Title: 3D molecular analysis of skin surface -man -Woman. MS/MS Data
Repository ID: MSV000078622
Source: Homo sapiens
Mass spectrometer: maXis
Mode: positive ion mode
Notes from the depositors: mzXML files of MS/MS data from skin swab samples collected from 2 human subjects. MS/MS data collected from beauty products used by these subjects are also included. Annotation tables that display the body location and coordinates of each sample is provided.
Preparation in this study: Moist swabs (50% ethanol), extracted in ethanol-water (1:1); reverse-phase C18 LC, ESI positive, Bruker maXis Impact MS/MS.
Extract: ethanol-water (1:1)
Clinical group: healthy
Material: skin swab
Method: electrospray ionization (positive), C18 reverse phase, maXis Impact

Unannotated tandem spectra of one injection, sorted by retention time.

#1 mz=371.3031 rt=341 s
171.1064 : 91
189.1140 : 82
199.1659 : 79
202.1144 : 80
211.0756 : 82
228.1329 : 80
235.0864 : 75
255.2260 : 100
268.2589 : 79
269.2577 : 75
283.1638 : 73
311.1247 : 79
313.1323 : 91
341.1587 : 98

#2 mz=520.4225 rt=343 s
124.9981 : 21
140.0645 : 21
155.1382 : 24
177.1062 : 21
184.0716 : 100
199.1670 : 71
200.1754 : 22
283.1738 : 21
309.1830 : 25
315.1568 : 25
371.2521 : 22
501.3496 : 24
505.3546 : 22
518.3289 : 21

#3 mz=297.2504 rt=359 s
106.0789 : 71
125.9076 : 72
137.1244 : 58
149.0869 : 55
161.1427 : 100
191.1046 : 64
193.9626 : 75
194.1012 : 71
251.2337 : 65
253.1488 : 57
258.0804 : 61
259.2551 : 62
282.2740 : 65
295.2196 : 94

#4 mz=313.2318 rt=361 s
112.9992 : 31
143.1050 : 31
151.1472 : 52
199.0368 : 31
217.0825 : 35
228.1691 : 31
235.2331 : 29
240.1081 : 45
268.2950 : 26
270.6994 : 37
280.3014 : 30
296.2965 : 43
298.3071 : 100
311.1607 : 26

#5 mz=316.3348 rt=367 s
106.0830 : 71
119.0848 : 67
171.0389 : 76
171.0988 : 79
198.0135 : 95
209.1143 : 86
242.7520 : 64
246.1184 : 71
268.2559 : 74
268.2950 : 64
275.1510 : 57
296.2791 : 57
299.1841 : 66
301.1702 : 100

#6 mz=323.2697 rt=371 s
153.1212 : 75
163.1476 : 64
183.1726 : 70
205.1167 : 65
209.1149 : 64
225.1856 : 91
233.0686 : 55
266.7139 : 58
277.2188 : 57
288.8357 : 57
290.1676 : 100
299.0163 : 72
321.1642 : 65
321.2212 : 68

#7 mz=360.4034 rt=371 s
135.0447 : 87
247.0159 : 80
299.1643 : 76
315.1651 : 74
338.3391 : 78
340.1425 : 78
342.3409 : 85
351.1977 : 93
353.0986 : 100
353.1958 : 80
358.2599 : 70
358.3197 : 76
358.3722 : 81
358.3986 : 70

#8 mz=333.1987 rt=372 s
100.9889 : 67
105.0690 : 63
127.1098 : 88
129.0535 : 67
159.1108 : 73
185.1682 : 66
215.1725 : 70
240.2689 : 67
251.1647 : 78
289.1501 : 100
291.1772 : 76
301.7235 : 85
331.0960 : 72
331.2166 : 75

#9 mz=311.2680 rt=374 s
111.0762 : 42
135.0433 : 93
147.0096 : 55
151.1450 : 57
161.0899 : 41
173.0385 : 43
251.2845 : 57
268.2562 : 52
271.1650 : 59
289.6984 : 53
292.1490 : 48
302.1348 : 41
305.1518 : 74
309.2420 : 100

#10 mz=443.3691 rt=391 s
177.1124 : 13
199.7986 : 13
257.2437 : 13
330.1631 : 12
337.1534 : 12
340.0170 : 15
363.2980 : 14
364.3296 : 13
373.1494 : 12
381.1611 : 21
424.3159 : 12
431.8987 : 20
441.2602 : 100
441.7675 : 13

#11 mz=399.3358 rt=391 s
117.0910 : 57
175.0679 : 61
178.9760 : 61
209.1173 : 62
283.2760 : 58
297.2778 : 63
298.7852 : 57
309.2857 : 72
310.3096 : 100
319.2773 : 78
355.3639 : 73
371.0802 : 57
392.7602 : 76
397.7493 : 58

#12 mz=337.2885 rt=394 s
111.0489 : 86
153.1308 : 98
184.1027 : 78
189.1183 : 70
211.1367 : 88
235.0228 : 74
254.2173 : 92
258.1159 : 90
287.0354 : 100
291.1941 : 96
320.2584 : 86
322.3166 : 68
335.3071 : 90
335.3363 : 68

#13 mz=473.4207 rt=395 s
177.1126 : 61
201.1623 : 52
203.1345 : 62
211.2030 : 62
227.2036 : 100
228.1452 : 52
232.1211 : 51
278.1798 : 77
377.9507 : 56
382.2068 : 63
391.0148 : 51
421.3022 : 57
471.3391 : 100
471.7669 : 59

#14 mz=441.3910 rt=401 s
159.1157 : 25
165.0919 : 27
204.1542 : 29
205.0993 : 26
209.1870 : 24
227.1247 : 29
233.0744 : 27
249.1722 : 35
309.2897 : 27
315.1767 : 100
338.3423 : 26
402.2571 : 42
402.7557 : 38
438.3509 : 34

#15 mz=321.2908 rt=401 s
131.0027 : 39
139.1079 : 30
207.0305 : 34
256.1566 : 41
259.1722 : 38
283.1210 : 37
285.2412 : 25
288.1965 : 29
306.2827 : 43
307.2622 : 24
317.7810 : 25
319.1163 : 34
319.2226 : 100
319.2565 : 65

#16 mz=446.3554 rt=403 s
131.0074 : 33
139.0751 : 32
151.9855 : 31
184.0272 : 40
197.1886 : 54
310.2837 : 34
319.1058 : 35
350.8060 : 32
378.2570 : 35
393.1118 : 35
416.1718 : 33
435.7999 : 43
443.3267 : 83
444.3379 : 100

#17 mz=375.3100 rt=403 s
95.0939 : 36
119.0872 : 45
130.9982 : 42
166.1735 : 55
249.1598 : 36
251.1206 : 42
261.1303 : 35
268.1554 : 42
300.1045 : 43
315.2603 : 54
341.2001 : 36
347.2331 : 43
373.2564 : 100
373.3521 : 50

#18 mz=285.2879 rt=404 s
97.0678 : 72
135.1161 : 93
146.1204 : 100
153.1306 : 89
174.0897 : 69
192.1212 : 64
195.1729 : 75
208.2116 : 82
211.2059 : 87
231.1374 : 84
253.0824 : 93
266.1479 : 70
268.2624 : 74
272.0863 : 69

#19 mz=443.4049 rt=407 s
134.0773 : 24
137.1363 : 32
141.1622 : 25
155.0998 : 26
240.0746 : 27
248.3122 : 25
253.0859 : 26
271.2535 : 31
301.6854 : 31
309.2791 : 100
339.2361 : 25
379.2871 : 24
441.3217 : 24
441.3853 : 25

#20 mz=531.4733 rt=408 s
136.9381 : 45
195.2120 : 41
251.0541 : 45
255.2339 : 100
277.1586 : 41
297.2426 : 46
451.7631 : 43
452.2411 : 44
486.2927 : 42
497.8365 : 44
501.6981 : 52
516.3077 : 49
528.3146 : 49
529.5916 : 43

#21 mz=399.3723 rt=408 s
99.0463 : 41
127.1501 : 50
148.0731 : 51
149.8071 : 41
170.1189 : 50
263.1308 : 50
311.7292 : 59
320.1443 : 54
342.8521 : 42
343.1838 : 41
354.6964 : 54
380.3223 : 46
396.2861 : 41
397.2551 : 100

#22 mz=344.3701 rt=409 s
106.0867 : 79
148.8101 : 86
176.9952 : 79
202.1485 : 77
217.0884 : 95
221.1540 : 82
230.1398 : 100
231.0641 : 89
274.1220 : 89
283.1105 : 80
283.2653 : 84
284.0623 : 98
287.1935 : 73
313.2558 : 79

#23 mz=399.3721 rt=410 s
159.1230 : 78
195.1201 : 68
214.0584 : 59
271.1548 : 59
286.1187 : 68
298.2829 : 60
334.0070 : 63
337.2153 : 62
351.1035 : 71
365.2302 : 81
369.7471 : 59
374.1763 : 65
383.0436 : 100
397.2634 : 71

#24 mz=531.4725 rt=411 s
135.0028 : 49
210.1170 : 54
221.0797 : 57
233.0650 : 48
249.1468 : 49
255.2344 : 100
379.6821 : 67
405.1176 : 48
428.7734 : 53
465.2840 : 51
482.0712 : 48
494.9587 : 55
507.6081 : 50
529.6510 : 48

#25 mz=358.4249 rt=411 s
95.0879 : 18
109.0967 : 18
119.0833 : 43
144.1664 : 20
239.2301 : 18
258.0710 : 18
288.1624 : 20
320.2047 : 18
322.3497 : 24
338.3236 : 18
340.3567 : 100
341.3528 : 45
342.3584 : 33
356.2799 : 58

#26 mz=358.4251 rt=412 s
136.1114 : 15
151.1497 : 15
201.0070 : 13
230.1333 : 13
239.1500 : 14
257.1445 : 14
310.3512 : 17
338.3419 : 13
340.3564 : 100
341.3648 : 19
342.3803 : 14
355.0448 : 13
355.2857 : 14
356.2845 : 38

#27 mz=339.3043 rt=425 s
112.9908 : 63
143.0290 : 65
153.0199 : 70
154.9610 : 70
171.0312 : 86
209.0914 : 63
219.0311 : 81
243.0654 : 67
279.1648 : 81
287.6863 : 100
293.2180 : 61
295.1397 : 60
297.1706 : 88
298.1319 : 68

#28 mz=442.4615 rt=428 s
121.0691 : 75
144.1114 : 77
253.0854 : 81
297.2354 : 66
325.3063 : 73
325.3314 : 64
377.2621 : 75
382.2338 : 69
399.2505 : 70
401.2213 : 69
425.3186 : 81
440.3139 : 100
440.3630 : 69
440.4475 : 64

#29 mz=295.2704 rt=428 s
125.0961 : 18
137.1384 : 24
160.1334 : 100
183.1397 : 21
199.1182 : 27
209.1516 : 24
219.1310 : 18
251.2005 : 19
259.1685 : 19
269.9828 : 22
282.1970 : 27
290.3079 : 26
293.1018 : 19
293.2439 : 40

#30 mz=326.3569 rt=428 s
132.9939 : 100
147.1155 : 81
161.0946 : 94
251.1673 : 96
251.2367 : 79
251.2683 : 91
265.2104 : 83
268.1902 : 81
285.2709 : 94
288.1453 : 81
289.2171 : 89
293.1427 : 96
297.1771 : 87
303.7033 : 83

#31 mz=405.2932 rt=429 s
149.1525 : 10
187.1037 : 12
265.2915 : 12
317.1812 : 11
325.2696 : 100
326.2726 : 20
340.2149 : 9
383.1761 : 12
385.3060 : 9
386.3145 : 11
387.2969 : 10
389.3047 : 9
403.1931 : 11
403.2650 : 11

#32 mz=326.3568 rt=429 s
165.1640 : 59
170.0098 : 64
191.1789 : 62
217.1031 : 61
219.2077 : 59
232.1514 : 58
271.2433 : 61
285.2946 : 59
307.2697 : 100
307.9633 : 67
310.2971 : 65
315.2066 : 75
323.2852 : 74
324.2628 : 68

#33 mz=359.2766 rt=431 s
123.1185 : 78
160.1186 : 69
177.9735 : 61
213.1102 : 85
245.1389 : 76
246.2245 : 67
259.2678 : 64
301.2159 : 100
321.7268 : 69
335.7002 : 66
340.3653 : 63
342.3802 : 69
351.0400 : 82
357.1176 : 73

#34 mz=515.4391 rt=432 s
133.1063 : 61
177.1195 : 54
209.0392 : 55
227.0370 : 55
232.1268 : 59
250.1557 : 59
270.2432 : 55
285.1775 : 66
286.1857 : 52
399.7872 : 84
457.2523 : 53
495.2104 : 59
513.2274 : 67
513.3566 : 100

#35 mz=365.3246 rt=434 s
143.0026 : 86
174.9887 : 82
198.0722 : 86
215.1749 : 78
270.2117 : 78
285.1334 : 88
298.7470 : 78
303.1418 : 82
305.1791 : 88
311.3004 : 86
342.1667 : 94
352.3985 : 100
363.1656 : 100
363.2519 : 90

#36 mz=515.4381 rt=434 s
112.9907 : 66
171.1429 : 87
207.1389 : 68
265.1715 : 68
314.6662 : 100
342.3103 : 79
351.2749 : 86
362.2888 : 84
394.8884 : 82
452.2449 : 68
480.3334 : 68
503.2500 : 77
511.3225 : 73
511.8172 : 68

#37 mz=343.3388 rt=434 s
95.0898 : 43
113.0923 : 45
139.1123 : 46
163.0796 : 37
173.1194 : 37
195.0283 : 47
198.1002 : 37
225.0027 : 41
233.2282 : 94
251.2338 : 50
278.2593 : 45
324.3682 : 44
325.2679 : 100
341.2594 : 52

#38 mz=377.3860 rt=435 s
133.0833 : 67
177.1130 : 100
193.1429 : 51
195.1188 : 98
245.0702 : 45
245.2198 : 52
283.1570 : 49
285.1732 : 58
315.2840 : 47
330.2782 : 45
350.4098 : 42
359.3660 : 46
360.2135 : 43
375.2776 : 49

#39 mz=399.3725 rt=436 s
115.0865 : 57
125.9990 : 64
135.0002 : 49
194.9613 : 57
231.0818 : 56
303.1898 : 74
311.3069 : 49
356.7636 : 59
357.0419 : 54
378.7357 : 59
381.3340 : 89
382.3499 : 54
397.2654 : 100
397.3078 : 71

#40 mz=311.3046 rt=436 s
114.9792 : 57
119.0889 : 69
135.0464 : 67
165.9780 : 89
191.0190 : 100
194.9863 : 57
231.2088 : 69
242.2556 : 67
243.2882 : 9
253.0755 : 57
271.1805 : 98
273.2260 : 31
309.1302 : 46

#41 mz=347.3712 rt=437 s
123.1140 : 71
133.0842 : 86
135.0025 : 79
151.0977 : 81
214.0843 : 67
257.2158 : 100
258.2080 : 71
259.2066 : 78
320.3109 : 64
325.2019 : 81
327.2435 : 64
328.2559 : 74
329.2106 : 81
345.2493 : 72

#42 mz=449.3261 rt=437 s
77.9251 : 5
123.1228 : 4
191.0741 : 7
207.1187 : 4
294.8417 : 6
327.1715 : 4
369.1842 : 5
369.2962 : 100
370.3003 : 18
371.3051 : 7
385.2117 : 4
446.2800 : 4
447.2941 : 8
449.3269 : 5

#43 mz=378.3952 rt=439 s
213.1974 : 81
245.1296 : 76
258.1475 : 100
279.9250 : 81
280.2614 : 77
301.2667 : 89
312.7698 : 97
355.4085 : 87
356.2579 : 82
356.7492 : 87
357.2530 : 85
357.7572 : 79
359.2456 : 81
376.2534 : 79

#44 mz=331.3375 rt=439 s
91.0545 : 14
109.1008 : 16
113.1304 : 15
128.1528 : 16
151.1472 : 16
169.1597 : 15
221.2198 : 18
239.2359 : 44
241.2422 : 18
257.1030 : 14
280.3113 : 15
313.2715 : 100
314.3380 : 18
315.2782 : 18

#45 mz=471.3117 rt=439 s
133.0605 : 49
142.9378 : 100
169.0148 : 47
189.1125 : 42
217.1851 : 45
232.1179 : 57
245.0891 : 50
313.2064 : 49
321.1060 : 48
384.1933 : 57
414.1029 : 42
425.3104 : 43
468.4034 : 45
469.4027 : 42

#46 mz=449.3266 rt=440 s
135.0004 : 17
189.0441 : 16
203.0407 : 15
217.0971 : 23
351.2861 : 14
369.2960 : 100
370.2254 : 15
371.3060 : 15
379.3368 : 15
381.7398 : 15
407.2952 : 15
426.1234 : 14
431.3112 : 17
447.7616 : 14

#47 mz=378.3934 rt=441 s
100.1089 : 54
107.0858 : 93
222.1437 : 86
243.0843 : 61
249.1597 : 72
264.1296 : 98
293.1770 : 67
305.1451 : 82
312.1831 : 67
326.3057 : 100
342.2448 : 63
348.2759 : 67
355.7283 : 70
357.4269 : 74

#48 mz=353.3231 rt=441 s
148.0273 : 37
170.1580 : 48
182.9785 : 34
269.0980 : 35
299.0126 : 41
311.1501 : 50
311.2063 : 36
321.3110 : 52
331.2953 : 40
332.0465 : 37
332.3186 : 37
338.3396 : 100
351.2448 : 65
351.2831 : 35

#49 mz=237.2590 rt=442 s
98.1060 : 16
109.0969 : 35
135.1236 : 72
136.1175 : 30
149.1286 : 15
153.1629 : 47
163.1398 : 38
193.9741 : 30
201.2530 : 35
212.9974 : 34
217.0302 : 26
219.2087 : 100
220.2110 : 38
235.0352 : 15

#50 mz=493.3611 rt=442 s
144.0759 : 4
356.2015 : 5
358.7525 : 4
382.2814 : 4
393.3525 : 4
409.0170 : 5
409.0532 : 4
412.2553 : 4
413.3222 : 100
414.3263 : 32
445.2060 : 5
490.3105 : 5
491.2563 : 5
491.3712 : 4

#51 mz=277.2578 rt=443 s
80.8884 : 75
217.0124 : 40
219.2078 : 72
236.1468 : 66
238.1542 : 100
261.2201 : 91

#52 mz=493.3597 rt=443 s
119.0849 : 10
123.1187 : 10
133.0836 : 10
146.0892 : 10
166.0835 : 9
229.1865 : 9
281.2387 : 11
298.2797 : 10
368.3558 : 9
413.3226 : 100
414.3246 : 44
415.3245 : 15
419.2218 : 10
491.3299 : 13

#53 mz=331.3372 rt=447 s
173.0802 : 18
179.0717 : 17
216.1716 : 17
239.2353 : 61
239.2885 : 18
258.2499 : 16
273.1936 : 16
275.2566 : 17
293.1768 : 22
304.1857 : 17
313.2706 : 100
313.3262 : 16
314.2712 : 17
315.2702 : 16

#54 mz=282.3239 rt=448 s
107.1330 : 16
109.1008 : 13
121.1043 : 14
128.1078 : 24
139.1218 : 14
149.1015 : 12
153.1602 : 12
205.1960 : 12
219.2150 : 20
225.2193 : 12
243.2307 : 100
244.2354 : 14
247.2427 : 12
261.2415 : 36

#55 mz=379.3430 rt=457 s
91.0203 : 82
98.9749 : 78
175.1150 : 75
209.0910 : 73
253.0726 : 65
286.8426 : 73
305.2415 : 84
321.2379 : 67
338.1658 : 71
364.3556 : 73
364.4240 : 80
369.2188 : 94
377.1382 : 67
377.2780 : 100

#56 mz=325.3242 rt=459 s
100.9684 : 49
145.0969 : 45
243.1389 : 53
257.0672 : 38
261.2094 : 49
267.2260 : 49
267.2585 : 43
269.2860 : 37
279.2345 : 100
307.1945 : 41
307.2607 : 43
314.6653 : 44
323.1840 : 38
323.2484 : 39

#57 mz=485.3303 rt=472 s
103.0712 : 41
213.1104 : 48
233.1562 : 36
313.2643 : 37
405.3474 : 41
425.3416 : 50
427.1637 : 40
434.3256 : 36
443.3051 : 38
467.3080 : 39
482.3629 : 100
482.4196 : 63
483.3428 : 55
483.4255 : 81

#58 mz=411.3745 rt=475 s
142.9364 : 100
147.1159 : 88
184.0677 : 64
191.1380 : 86
210.2559 : 72
219.1786 : 97
275.2770 : 84
351.2833 : 74
366.1671 : 69
369.2391 : 79
390.2210 : 91
390.2839 : 83
391.3382 : 76
409.4236 : 76

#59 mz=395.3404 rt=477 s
117.0802 : 57
139.0045 : 60
140.9966 : 75
156.9616 : 79
165.1615 : 46
247.1749 : 56
313.1678 : 64
331.1763 : 48
337.2666 : 54
353.2736 : 64
356.1634 : 49
356.1896 : 56
378.3184 : 65
393.2112 : 100

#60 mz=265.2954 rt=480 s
95.0839 : 52
100.1305 : 54
108.0287 : 54
109.0986 : 56
121.1041 : 52
125.1294 : 49
129.9908 : 55
151.1422 : 60
165.1633 : 83
177.1539 : 51
181.1601 : 65
191.1815 : 62
247.2419 : 85
248.2466 : 100

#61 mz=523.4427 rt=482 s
185.1326 : 28
217.1382 : 30
258.2467 : 30
293.0985 : 28
327.0891 : 29
375.1932 : 28
453.2825 : 29
481.9749 : 28
486.9728 : 27
489.2899 : 31
490.3161 : 36
514.7078 : 31
521.3530 : 100
521.4003 : 51

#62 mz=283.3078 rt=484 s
97.0012 : 53
109.1030 : 47
121.0977 : 48
125.0940 : 100
127.1433 : 46
135.1155 : 69
141.1620 : 57
157.1262 : 57
164.1528 : 49
167.1471 : 47
173.0201 : 49
177.1659 : 85
247.2444 : 90
281.1308 : 53

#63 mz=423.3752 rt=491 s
91.0782 : 78
167.1011 : 67
231.1237 : 55
239.2270 : 76
239.2485 : 78
262.2011 : 100
322.3795 : 71
329.3062 : 74
352.2964 : 59
353.3282 : 78
366.3036 : 95
385.3168 : 97
421.3411 : 62
421.4088 : 90

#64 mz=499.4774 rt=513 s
95.0842 : 58
133.0860 : 85
186.1254 : 63
226.9551 : 67
233.1748 : 77
256.8770 : 63
273.7569 : 55
279.2035 : 69
288.0783 : 55
351.7981 : 62
382.3047 : 71
420.3884 : 63
483.3793 : 60
497.3633 : 100

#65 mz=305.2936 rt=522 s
177.9736 : 61
190.9424 : 46
260.0184 : 100
303.1082 : 75
303.1420 : 55

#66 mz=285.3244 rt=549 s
101.0591 : 21
127.1122 : 15
128.0855 : 16
131.1054 : 14
150.1413 : 12
167.1498 : 13
174.8181 : 15
201.1825 : 16
205.1480 : 14
216.9160 : 14
257.1640 : 17
257.2457 : 100
258.2517 : 17
259.2579 : 23

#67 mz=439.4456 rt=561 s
135.0519 : 32
185.1387 : 14
249.9426 : 32
312.0365 : 20
326.9388 : 22
380.4142 : 30
381.9726 : 25
410.0757 : 25
412.7888 : 27
419.2764 : 24
424.9976 : 24
425.3834 : 23
433.2937 : 26
437.3854 : 100

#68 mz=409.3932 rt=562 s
87.9779 : 43
94.8720 : 40
103.1430 : 70
135.0568 : 100
175.8643 : 67
254.0928 : 78
273.0953 : 47
351.3154 : 48
366.7671 : 53
371.3097 : 41
375.8495 : 67
391.4162 : 82
407.3509 : 40
407.4917 : 41

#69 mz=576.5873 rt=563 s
129.0038 : 88
130.0413 : 94
203.0751 : 98
308.3451 : 92
310.1127 : 86
354.1453 : 86
369.4480 : 84
546.1027 : 94
546.6094 : 96
546.6219 : 88
554.9014 : 96
555.5674 : 100
573.1529 : 88
573.6420 : 98

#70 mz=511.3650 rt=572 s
107.0874 : 6
125.1114 : 5
139.9042 : 7
142.9377 : 100
144.8742 : 5
144.9331 : 16
388.1228 : 7
418.7317 : 5
451.1571 : 6
497.6574 : 6
508.3234 : 5
508.5623 : 6
509.3678 : 10
509.8421 : 6

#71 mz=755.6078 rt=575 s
228.2085 : 47
274.9237 : 48
276.9295 : 68
412.3195 : 50
688.9703 : 53
720.9875 : 50
727.4855 : 59
745.9913 : 51
750.5804 : 48
752.1569 : 74
753.0034 : 81
753.2543 : 64
753.4756 : 55
754.0286 : 100

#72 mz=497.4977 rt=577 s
133.1319 : 47
135.0052 : 43
155.0279 : 51
226.9486 : 74
252.8864 : 45
315.0092 : 37
323.2176 : 36
362.9218 : 48
382.0670 : 36
417.8010 : 40
489.8541 : 40
495.2425 : 100
495.2923 : 45
495.3936 : 42

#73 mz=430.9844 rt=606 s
158.9647 : 26
226.9501 : 100
227.9524 : 29
335.9843 : 35
365.0927 : 27
407.8894 : 5
429.2384 : 34
429.3297 : 34
429.3745 : 32

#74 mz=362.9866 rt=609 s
137.8354 : 28
158.9616 : 21
162.8618 : 3
211.0863 : 21
226.9479 : 100
292.9642 : 28
306.2494 : 26
360.3538 : 31
361.1427 : 28

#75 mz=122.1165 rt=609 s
122.1052 : 100
